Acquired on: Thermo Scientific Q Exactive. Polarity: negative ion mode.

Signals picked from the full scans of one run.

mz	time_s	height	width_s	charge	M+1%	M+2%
200.054	928	2.1e5	6	-	-	-
721.958	928	1.5e5	3	-	-	-
576.972	928	1.4e5	5	-	-	-
144.994	928	1.3e5	6	-	-	-
104.035	928	1.2e5	2	-	-	-
263.148	928	1.2e5	8	-	-	-
729.975	928	1.1e5	5	-	-	-
508.964	928	1.0e5	4	-	-	-
389.005	928	9.4e4	6	-	-	-
505.472	928	4.7e4	5	-	-	-
307.998	929	3.5e5	10	-	-	-
598.954	929	3.2e5	8	-	-	-
360.990	929	1.8e5	12	-	-	-
224.999	929	1.4e5	12	-	-	-
565.968	929	1.3e5	6	-	-	-
639.956	929	1.2e5	5	-	-	-
494.969	929	1.2e5	6	-	-	-
628.978	929	1.1e5	3	-	-	-
524.967	929	1.1e5	3	-	-	-
451.982	929	8.9e4	3	-	-	-
140.010	929	3.9e4	5	-	-	-
180.037	929	3.5e5	5	-	-	-
504.971	929	1.5e5	6	-	-	-
141.049	929	1.5e5	12	-	-	-
180.931	929	1.1e5	14	-	-	-
130.060	929	8.3e4	3	-	-	-
197.048	930	2.4e5	7	-	-	-
118.051	930	1.8e5	35	-	-	-
318.068	930	1.2e5	3	-	-	-
141.196	930	1.1e5	10	-	-	-
381.009	930	1.1e5	10	-	-	-
425.004	930	1.0e5	4	-	-	-
155.065	930	9.4e4	3	-	-	-
117.001	930	9.4e4	5	-	-	-
884.955	930	8.0e4	5	-	-	-
245.097	930	7.2e4	3	-	-	-
236.065	930	3.4e5	8	-	-	-
260.998	930	2.4e5	28	-	-	-
434.948	930	1.8e5	11	-	-	-
299.006	930	1.7e5	40	-	-	-
